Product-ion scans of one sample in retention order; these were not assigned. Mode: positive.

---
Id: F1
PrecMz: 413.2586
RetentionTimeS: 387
x: [107.0651,123.1163,133.0800,155.0038,156.0907,169.1962,170.2001,227.2368,243.8690,253.2473,281.2490,292.2630,293.0824,297.2752,333.2980,340.3228,361.1693,363.7086]
relInt: [29,27,34,38,26,59,33,51,34,57,31,27,30,61,100,29,45,37]

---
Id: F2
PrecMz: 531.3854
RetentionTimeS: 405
x: [125.0976,226.9938,281.2499,294.0554,299.8974,333.9420,337.1030,385.2354,385.7334,391.1941,416.2864,433.9756,471.3005,498.4788,517.3658,525.3019,529.3431,531.3871]
relInt: [5,4,9,4,5,4,5,5,5,4,5,4,5,6,5,4,5,100]

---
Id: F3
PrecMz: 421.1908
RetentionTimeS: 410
x: [169.1265,173.0067,191.1112,207.1981,219.2403,269.9136,271.1954,287.1876,315.2192,325.2703,326.2719,337.2751,359.2440,377.2473,378.2695,405.2283,405.2514,421.1902]
relInt: [19,18,21,19,20,18,47,20,26,100,48,18,53,19,21,19,19,28]

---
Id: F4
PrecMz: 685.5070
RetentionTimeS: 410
x: [113.0612,133.0850,177.1154,227.0711,227.1291,277.1605,341.3970,345.2160,433.2654,485.2933,503.3108,504.3051,505.4847,636.3504,649.4272,682.5604,683.4048,685.5160]
relInt: [28,100,39,37,30,39,33,29,26,33,57,76,27,29,30,31,34,49]

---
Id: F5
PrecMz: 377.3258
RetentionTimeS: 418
x: [89.0620,120.0807,133.0852,177.1051,195.1236,239.1532,339.8390,357.2680,357.6705,375.2136,375.3298]
relInt: [23,20,18,16,100,33,26,16,5,19,9]

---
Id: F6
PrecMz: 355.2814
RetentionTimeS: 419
x: [107.0699,119.0863,147.0805,191.1768,195.1445,231.0561,245.2339,251.1805,263.0795,310.1840,311.3385,335.2975,336.1703,338.2466,347.1374,353.1898,353.2672,355.2793]
relInt: [8,8,6,8,7,7,7,6,5,4,6,6,6,3,4,6,14,100]

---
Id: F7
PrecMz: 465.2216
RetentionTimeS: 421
x: [135.1205,189.1283,225.0435,226.0629,255.2327,268.9604,269.1746,269.1909,271.1926,287.1896,288.1855,289.2149,345.2207,386.2715,403.2669,449.3549,463.3036,465.2218]
relInt: [21,25,38,21,62,19,20,20,56,35,19,20,20,19,23,21,32,100]

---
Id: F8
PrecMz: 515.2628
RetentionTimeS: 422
x: [141.0868,151.0275,202.9799,205.0936,215.0593,232.1601,287.1326,389.2596,392.8391,397.2766,435.3685,436.3728,455.3705,485.3071,512.3374,513.2615,513.3558,515.2607]
relInt: [4,5,4,3,5,4,3,4,6,9,7,5,4,3,4,5,16,100]

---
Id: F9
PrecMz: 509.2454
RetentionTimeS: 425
x: [181.0627,207.0538,269.1749,271.1931,287.2012,289.2061,315.2254,315.2559,351.2429,359.2472,378.2555,385.2656,403.2713,427.3370,429.2937,430.2919,447.2995,509.2444]
relInt: [3,6,5,5,4,12,5,5,5,12,3,4,16,3,15,6,27,100]

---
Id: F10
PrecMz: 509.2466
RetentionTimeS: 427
x: [251.1628,271.1971,289.2085,297.2087,315.2207,359.2489,387.2297,403.2780,427.3401,428.3438,429.2943,447.3007,503.9457,505.8466,507.3273,507.3685,507.5235,509.2472]
relInt: [9,11,10,9,10,6,7,8,55,21,20,9,6,8,11,7,10,100]

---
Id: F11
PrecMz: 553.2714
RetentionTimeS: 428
x: [233.0770,251.0835,271.1939,289.2077,299.2052,315.2214,359.2482,385.2757,397.8505,403.2698,437.3045,447.3025,448.3019,473.3110,474.3242,536.9921,551.3608,553.2697]
relInt: [7,6,13,4,4,4,8,8,4,7,4,10,5,21,13,4,4,100]

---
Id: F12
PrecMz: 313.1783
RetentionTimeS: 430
x: [189.1231,201.0468,245.0427,293.1745,294.0677,311.1875,311.2566,313.1767]
relInt: [3,5,6,3,4,3,3,100]

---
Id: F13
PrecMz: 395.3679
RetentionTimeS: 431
x: [97.0680,99.1142,121.0829,133.1026,141.1699,143.0046,145.0957,147.1154,158.1130,185.1486,235.0306,323.2838,350.3410,352.1190,388.2284,393.2116,393.3058,395.3659]
relInt: [13,12,17,14,11,11,16,23,11,13,16,12,18,11,12,19,14,100]

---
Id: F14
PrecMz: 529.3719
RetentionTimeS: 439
x: [99.1180,133.0823,157.0772,205.2014,215.1176,221.1548,223.1576,227.2312,248.9914,315.2155,355.2558,429.8103,449.3926,450.3871,452.5139,468.9752,507.4775,529.3704]
relInt: [4,4,4,4,4,4,5,8,4,4,4,4,9,5,5,4,5,100]

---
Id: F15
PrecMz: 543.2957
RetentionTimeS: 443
x: [132.1039,142.9360,219.1373,221.1443,241.0625,243.1724,366.3218,370.3119,373.2409,423.3437,424.3454,425.3532,483.3509,524.3425,530.7836,538.0086,541.3663,543.2931]
relInt: [3,4,3,2,2,3,2,2,3,44,9,5,2,3,3,3,3,100]

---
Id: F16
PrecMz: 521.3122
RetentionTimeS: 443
x: [187.1388,256.2157,283.2599,325.1833,423.3489,424.3403,441.3549,441.5289,442.3549,443.3539,484.2658,507.4854,507.9997,508.5017,517.0079,518.3864,519.2601,519.3318]
relInt: [3,3,6,3,10,3,100,4,32,8,3,3,5,3,3,3,11,3]

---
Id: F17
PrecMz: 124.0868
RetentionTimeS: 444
x: [123.0431,123.0904,124.0382,124.0855]
relInt: [6,13,15,100]

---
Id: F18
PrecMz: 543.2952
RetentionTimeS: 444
x: [175.1369,187.0995,245.1440,301.2733,339.9375,365.3123,366.3059,423.3441,424.3379,445.2991,465.3039,483.2395,507.4829,540.2870,540.3293,540.4620,541.2581,543.2914]
relInt: [2,2,2,2,2,3,2,26,8,2,2,2,2,2,2,2,2,100]

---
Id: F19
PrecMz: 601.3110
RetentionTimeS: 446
x: [179.0655,216.1467,259.0322,315.0936,316.1019,325.2679,363.2129,443.1896,471.1738,499.2361,527.2312,528.2657,544.2906,545.2539,546.2516,599.4183,599.5417,601.3143]
relInt: [4,3,6,31,3,4,3,3,6,7,9,3,3,6,3,15,3,100]

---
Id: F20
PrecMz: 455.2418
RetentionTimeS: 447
x: [142.9392,175.1426,182.1267,219.2123,283.2712,311.2482,313.2590,325.2782,390.1744,406.6784,423.3271,427.2331,436.9862,437.2922,439.3459,452.3100,453.3485,455.2436]
relInt: [16,6,6,5,7,8,6,6,7,9,5,6,6,6,14,5,15,100]

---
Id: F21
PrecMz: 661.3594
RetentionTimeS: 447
x: [149.0982,219.1815,311.2285,313.2735,325.2714,361.2310,363.2588,367.2931,393.1929,450.2370,451.2553,541.4054,542.4083,543.4131,573.3350,644.4704,659.4551,661.3578]
relInt: [2,2,2,2,12,2,2,2,2,2,2,14,5,2,2,2,2,100]

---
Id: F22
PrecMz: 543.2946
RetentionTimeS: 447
x: [135.1159,163.0707,189.1105,233.1169,275.2102,327.1642,327.1877,327.2417,361.1532,367.2585,423.2972,423.3435,424.3516,433.9525,457.2560,529.3118,541.3647,543.2971]
relInt: [8,7,8,7,8,6,8,10,6,6,6,32,10,7,7,6,17,100]

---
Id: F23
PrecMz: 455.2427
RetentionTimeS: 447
x: [142.9390,152.0799,219.0188,283.2538,312.2028,326.2705,340.2041,351.1893,357.1726,367.8025,377.7373,397.1745,421.3770,436.3597,453.1661,453.3318,453.4413,455.2426]
relInt: [23,7,4,4,6,8,5,5,6,7,7,8,4,3,6,30,4,100]

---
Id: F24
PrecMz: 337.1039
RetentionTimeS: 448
x: [150.0254,233.7321,274.9433,279.2113,335.2220,335.3026,337.1001]
relInt: [19,11,22,13,23,16,100]

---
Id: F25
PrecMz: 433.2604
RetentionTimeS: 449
x: [93.0683,147.0014,181.1340,195.1023,245.9010,247.0824,295.2616,298.2758,335.3083,353.3047,353.4113,354.3039,355.3120,393.1528,413.2887,415.3390,415.7989,431.2604]
relInt: [7,6,7,7,8,6,8,7,11,100,7,27,24,6,6,8,6,11]

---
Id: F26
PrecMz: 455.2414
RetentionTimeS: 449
x: [95.0857,142.9392,199.1075,300.1702,308.2534,309.2056,335.2988,341.1685,384.2373,405.2711,438.9248,445.7379,453.3086,453.3720,455.2419]
relInt: [6,27,4,3,5,6,3,2,7,7,5,5,8,5,100]

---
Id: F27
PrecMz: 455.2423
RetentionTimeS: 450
x: [142.9366,144.9342,159.1132,161.1153,162.0814,239.0621,249.2143,286.1720,288.9449,312.9039,331.1883,350.3354,391.3368,397.3004,413.2614,452.4719,453.3314,455.2437]
relInt: [28,14,6,7,6,9,6,7,11,9,6,7,6,14,12,7,17,100]

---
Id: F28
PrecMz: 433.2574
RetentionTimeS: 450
x: [101.0727,123.1169,172.0511,226.1766,266.0801,267.1142,267.1727,291.1907,298.2621,301.0589,332.2113,341.3437,353.3044,354.3063,411.0918,412.8051,430.3016,431.2499]
relInt: [11,11,13,10,11,11,9,9,12,13,14,13,100,72,12,10,11,10]

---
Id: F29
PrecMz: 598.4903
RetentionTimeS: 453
x: [81.0335,111.1171,127.1489,205.1575,253.1980,257.1570,285.2744,299.1885,337.1350,355.2362,381.2736,515.3857,516.3931,561.3802,579.4240,581.4706,582.4537,598.4847]
relInt: [15,17,15,17,16,16,20,19,14,20,17,21,14,15,18,20,16,100]

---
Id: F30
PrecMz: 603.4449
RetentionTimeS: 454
x: [117.0929,163.1161,175.1339,299.2599,313.2028,329.2190,349.1826,378.2806,393.2159,409.3096,416.9860,447.2849,531.3950,532.3960,549.2675,573.3895,601.4133,603.4437]
relInt: [7,3,4,4,5,4,3,4,4,3,3,3,6,4,3,9,6,100]

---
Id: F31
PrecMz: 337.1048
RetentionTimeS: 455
x: [101.0657,102.0565,181.1542,212.8898,258.8679,292.1308,302.8573,319.2368,335.3645,337.1059]
relInt: [16,15,15,10,17,15,12,6,9,100]

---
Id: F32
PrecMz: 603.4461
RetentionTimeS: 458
x: [81.0385,87.0455,95.0895,115.0762,117.0901,127.1454,131.0695,133.0897,177.1097,311.2936,312.2947,363.2224,369.2558,380.2205,427.6885,592.9272,601.9290,603.4390]
relInt: [16,16,12,13,25,13,17,27,21,49,12,19,18,13,14,15,21,100]

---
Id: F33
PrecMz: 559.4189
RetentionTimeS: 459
x: [85.0264,133.0849,175.1123,179.1225,217.1203,232.1335,272.0925,284.1942,398.2957,463.4002,475.3960,480.4171,494.2340,501.2145,543.3632,557.2925,557.4138,559.4188]
relInt: [7,7,4,5,3,4,4,6,4,9,6,6,4,4,4,4,4,100]

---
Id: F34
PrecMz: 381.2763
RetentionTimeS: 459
x: [95.0832,145.0996,145.1300,184.8882,198.1120,272.2614,281.2308,301.0902,360.9977,363.2076,379.2915,381.2774]
relInt: [6,8,11,7,11,2,5,8,9,11,9,100]

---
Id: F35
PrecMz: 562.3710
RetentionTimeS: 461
x: [101.0615,174.0304,177.1165,184.8857,200.8646,227.2349,265.1641,335.2122,463.3135,469.2749,485.3776,529.3689,551.3873,559.8565,559.8851,560.1222,560.3894,562.3642]
relInt: [8,7,7,8,10,8,11,9,9,11,32,16,8,11,9,8,14,100]

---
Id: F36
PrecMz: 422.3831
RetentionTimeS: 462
x: [95.0617,121.1033,136.1072,149.0997,246.9591,255.2618,279.1882,299.2928,301.8741,302.8729,334.2389,360.8456,363.2913,372.7230,405.2522,405.3604,406.3651,420.2516]
relInt: [25,19,21,19,15,26,8,20,22,18,28,9,11,27,17,100,48,31]

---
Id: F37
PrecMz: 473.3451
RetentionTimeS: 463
x: [105.0702,147.1165,149.1405,187.1008,192.1804,196.1270,251.0436,293.2019,310.2886,314.1134,383.2246,397.3333,399.3080,437.3387,441.3236,442.3109,471.3571,473.3453]
relInt: [16,15,17,18,13,13,13,28,14,18,13,44,15,13,32,17,27,100]

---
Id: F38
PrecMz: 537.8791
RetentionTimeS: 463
x: [85.1055,95.0816,117.0947,177.1181,179.1812,191.1027,297.0147,297.2896,313.3083,324.2621,333.1885,377.2162,393.2507,411.9478,424.8281,525.2988,535.3957,537.8712]
relInt: [63,69,48,100,50,54,52,63,50,50,49,53,53,51,47,47,67,61]

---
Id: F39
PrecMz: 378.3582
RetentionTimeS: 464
x: [99.0403,113.1300,117.1048,127.1514,169.1949,186.1367,195.1572,197.2281,203.0253,209.0778,227.2419,285.2718,286.2834,313.2135,339.2204,356.2068,357.1830,361.3365]
relInt: [17,21,13,17,26,13,23,15,21,18,30,63,34,20,16,14,50,100]

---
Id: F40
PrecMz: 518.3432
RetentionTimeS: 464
x: [90.0654,121.1008,143.1046,191.1417,227.1285,228.1343,229.1571,272.1653,283.2712,309.2781,313.2680,313.3170,483.0355,484.3737,486.9269,515.3779,516.3698,518.3413]
relInt: [11,8,11,9,16,10,9,9,8,22,24,10,8,10,10,22,22,100]

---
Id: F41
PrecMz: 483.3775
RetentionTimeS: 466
x: [89.0600,173.0824,189.1055,191.1164,257.1977,283.1813,293.1766,325.2708,326.2346,391.2853,423.2468,423.3187,429.3468,465.2788,480.3300,481.2478,481.3543,483.3801]
relInt: [5,5,6,4,4,4,4,4,4,5,3,4,3,3,5,5,58,100]

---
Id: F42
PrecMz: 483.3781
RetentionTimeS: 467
x: [125.0952,128.1508,130.9976,131.1019,133.0871,195.1816,228.1148,239.1606,260.9857,314.2842,317.1726,361.0686,368.3853,411.3217,435.3768,449.3264,481.3599,483.3807]
relInt: [7,5,6,5,4,6,6,4,6,3,3,6,5,5,5,3,49,100]

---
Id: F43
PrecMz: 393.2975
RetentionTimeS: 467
x: [145.1000,158.9679,179.1070,309.1031,373.2666,391.1839,393.2976]
relInt: [9,8,1,6,17,8,100]

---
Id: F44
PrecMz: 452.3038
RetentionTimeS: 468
x: [117.0936,185.0516,197.2243,201.1635,202.1562,209.1657,216.9277,282.2911,329.1988,376.3533,392.9458,405.1278,410.2139,421.2363,435.3683,449.3350,450.3216,452.3032]
relInt: [23,22,26,34,22,18,18,22,34,17,23,18,31,23,31,18,42,100]

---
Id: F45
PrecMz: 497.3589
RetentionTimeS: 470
x: [107.0878,149.1295,227.2387,243.0028,267.9601,381.2769,382.2823,383.2734,413.2976,419.3212,419.3725,423.2860,439.3210,451.2249,478.3823,494.3610,495.3658,497.3646]
relInt: [5,7,5,6,6,20,12,7,8,6,8,7,6,8,5,6,100,52]

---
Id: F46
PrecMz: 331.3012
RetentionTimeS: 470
x: [81.0341,95.0160,139.1511,245.2270,331.3039]
relInt: [18,8,6,17,100]

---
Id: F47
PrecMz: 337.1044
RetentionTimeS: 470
x: [167.1439,298.8365,312.8694,337.1060]
relInt: [10,10,17,100]

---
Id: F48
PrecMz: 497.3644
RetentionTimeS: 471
x: [80.9478,107.0696,170.2000,255.2675,263.1478,285.0493,327.2025,331.2175,353.2669,355.2994,381.2776,382.2813,439.3144,440.3128,477.4095,495.3701,495.4476,497.3635]
relInt: [13,11,11,12,11,12,16,11,10,11,68,15,18,11,10,100,11,44]

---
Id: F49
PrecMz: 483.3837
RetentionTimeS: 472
x: [97.1000,117.0932,171.1123,187.1489,206.1073,213.1107,215.1362,230.1399,240.2394,269.1032,317.8775,322.6841,394.3614,409.2847,437.3602,440.3203,481.3642,481.4522]
relInt: [22,25,21,31,20,23,28,22,20,22,29,23,16,26,18,28,100,16]

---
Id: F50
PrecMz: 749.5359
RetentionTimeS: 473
x: [99.0821,108.0887,175.1346,209.0134,313.2393,349.2600,440.2425,485.3582,507.2584,561.5950,583.3878,611.1126,612.3067,654.3578,747.4155,747.4780,747.5485,749.5338]
relInt: [9,6,7,7,5,5,6,5,8,5,5,5,5,6,6,8,9,100]

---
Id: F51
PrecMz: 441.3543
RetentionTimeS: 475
x: [110.1026,127.1082,158.9661,203.1771,218.1233,225.1029,233.1923,237.1025,248.0527,261.2581,274.1131,423.8323,425.3350,436.6565,439.3339,441.3556]
relInt: [2,2,2,3,2,2,2,2,2,2,2,1,2,1,2,100]

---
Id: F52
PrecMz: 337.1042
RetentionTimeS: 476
x: [129.0541,133.9706,159.9880,161.1412,190.9202,203.0111,251.0132,253.0995,255.2065,319.8757,331.8901,337.1040]
relInt: [8,7,8,17,2,7,7,6,5,7,12,100]

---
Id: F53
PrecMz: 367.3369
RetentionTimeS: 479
x: [111.1213,119.0768,133.0992,159.1151,199.0953,227.1970,241.1970,255.2134,303.8563,339.1776,344.8792,351.3235,365.1505,365.2628,367.3341]
relInt: [36,21,45,25,26,21,24,18,39,21,6,18,31,23,100]

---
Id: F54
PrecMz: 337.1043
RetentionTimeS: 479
x: [98.0691,177.0962,177.1636,221.8665,236.8031,275.0786,276.8794,319.2774,327.2435,337.1059]
relInt: [11,3,15,5,11,7,9,6,9,100]

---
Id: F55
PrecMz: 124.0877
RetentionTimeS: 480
x: [123.0918,124.0880,124.4473]
relInt: [16,100,4]

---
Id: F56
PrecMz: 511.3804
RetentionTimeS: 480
x: [121.1010,142.9362,159.1204,161.1335,177.1648,185.1270,189.1638,191.1806,203.1810,204.1812,211.1358,213.0745,394.3282,430.1976,451.3637,453.3766,454.3748,511.3875]
relInt: [21,42,28,28,22,36,51,49,49,22,36,21,31,20,100,28,22,69]

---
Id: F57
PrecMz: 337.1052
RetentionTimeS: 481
x: [109.1112,217.1945,254.9057,319.1866,319.2777,321.3159,337.1023]
relInt: [26,20,18,17,17,19,100]

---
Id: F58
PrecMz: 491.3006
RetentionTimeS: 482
x: [108.0852,153.0298,235.1394,252.0437,274.1731,338.8685,349.1945,393.3333,394.3355,411.2337,411.3423,411.4230,412.3456,413.3490,439.9545,452.7970,488.3682,489.3539]
relInt: [4,4,3,5,3,4,3,9,7,3,100,3,22,5,3,4,2,6]

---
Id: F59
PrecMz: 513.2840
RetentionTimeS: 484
x: [99.0799,165.1659,191.1763,297.2158,342.3215,344.2325,352.3143,360.6508,369.7843,385.0331,393.3369,394.3313,406.6938,474.3127,492.9794,511.3891,511.4512,513.2814]
relInt: [3,6,5,3,4,3,5,6,6,3,14,11,3,9,3,12,3,100]

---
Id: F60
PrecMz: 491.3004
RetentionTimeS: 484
x: [181.0970,222.9085,238.0815,263.1306,286.8426,393.3327,411.3438,412.3473,413.3362,414.3411,429.2016,443.7263,449.3766,452.3046,470.2798,488.0907,489.3596,491.2989]
relInt: [3,2,3,3,2,7,100,32,2,3,4,3,3,3,2,4,3,6]

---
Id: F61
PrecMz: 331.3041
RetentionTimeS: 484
x: [75.0990,79.0223,111.0606,127.1506,131.0864,197.2224,204.9757,258.8906,265.2646,266.0396,272.1558,273.1163,275.1216,297.0125,313.2886,313.3497,315.3763,329.1998]
relInt: [15,36,50,80,67,18,58,17,10,29,41,14,69,51,100,61,12,38]

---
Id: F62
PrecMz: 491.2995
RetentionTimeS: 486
x: [296.0948,320.9709,335.1752,353.3047,357.2860,393.3415,394.3275,411.3436,412.3380,412.3524,443.8313,454.3951,470.4023,474.3942,488.3701,489.2204,489.2928,491.2962]
relInt: [3,4,4,7,4,12,6,100,9,10,4,4,4,4,5,4,4,6]

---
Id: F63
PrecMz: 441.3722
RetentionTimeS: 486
x: [97.0712,109.0947,134.9650,135.0805,139.9825,160.1211,190.1275,191.1736,249.0902,287.2503,313.2607,325.8057,365.2824,369.3014,411.3085,422.7575,439.3399,441.3737]
relInt: [6,4,5,4,4,5,4,5,4,5,4,4,5,4,7,5,14,100]

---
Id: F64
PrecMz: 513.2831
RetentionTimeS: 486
x: [95.0855,142.9397,158.9667,173.0478,181.0470,189.1617,293.3143,317.1284,331.0864,393.3299,394.3124,394.3367,401.2876,413.2561,413.3362,433.3331,511.4099,513.2872]
relInt: [8,7,5,5,5,4,6,4,6,17,5,4,4,5,4,5,21,100]

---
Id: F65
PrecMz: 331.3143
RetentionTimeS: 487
x: [101.0432,113.0258,127.1510,168.8673,184.8862,194.1597,197.2227,213.2283,313.2879,329.1512]
relInt: [27,46,50,30,31,30,46,32,100,25]

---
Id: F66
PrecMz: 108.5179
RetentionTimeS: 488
x: [91.5045,98.0135,99.8003,107.0174,108.5191]
relInt: [59,78,49,100,66]

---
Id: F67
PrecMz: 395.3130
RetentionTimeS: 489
x: [226.1912,237.0830,341.2795,349.8666,355.7911,393.2094,393.2899,393.3250,395.3096]
relInt: [8,6,5,8,2,7,10,9,100]

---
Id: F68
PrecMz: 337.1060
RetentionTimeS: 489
x: [202.8679,289.9049,297.0929,320.1210,321.3126,335.1820,337.1030]
relInt: [12,9,16,9,8,9,100]

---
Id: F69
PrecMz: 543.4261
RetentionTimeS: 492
x: [123.1162,198.0177,198.2300,236.1747,251.1749,275.1972,286.8166,292.2066,345.1767,381.2434,409.3623,463.4001,470.3791,523.4157,539.0040,541.4037,541.4373,543.4231]
relInt: [1,2,1,1,1,1,1,1,1,1,2,1,1,1,1,2,1,100]

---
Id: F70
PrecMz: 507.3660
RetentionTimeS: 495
x: [80.9496,150.0274,195.0990,196.1022,230.2012,291.1826,313.2856,315.8067,368.9884,416.8749,476.5352,488.9500,489.8023,490.8967,505.3560,507.3650]
relInt: [5,4,6,5,5,6,4,4,4,3,3,5,4,4,4,100]

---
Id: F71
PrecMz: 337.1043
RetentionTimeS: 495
x: [148.1203,190.9007,233.7331,234.1966,280.1087,291.0685,299.2699,300.2780,335.2594,337.1017]
relInt: [26,18,16,8,22,15,24,24,20,100]

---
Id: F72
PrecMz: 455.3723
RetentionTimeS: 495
x: [223.9817,229.1530,241.1914,255.0016,330.8390,376.7155,453.3439,455.3701]
relInt: [4,7,6,9,5,7,8,100]

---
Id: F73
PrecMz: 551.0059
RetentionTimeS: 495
x: [95.0090,115.9640,135.9656,177.1141,208.9107,240.8543,247.9339,277.2388,370.9679,371.0986,441.3187,475.5117,477.0915,513.4129,527.9925,538.5026,549.3709,549.4269]
relInt: [100,45,44,65,49,49,55,51,43,58,49,83,45,48,41,56,74,46]

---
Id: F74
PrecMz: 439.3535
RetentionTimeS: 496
x: [112.1209,159.0504,175.1054,184.8901,206.8748,225.1727,245.1904,376.8186,383.7207,433.3643,437.2283,439.3597]
relInt: [22,19,13,26,24,21,22,14,29,5,12,100]

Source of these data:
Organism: Homo sapiens
MS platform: maXis
Extract: ethanol-water 1:1
Method: C18 reverse phase, ESI positive, maXis
Clinical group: healthy
Material: facial skin swab
Dataset: Shiseido skin samples
Tags: skin, beauty products
Repository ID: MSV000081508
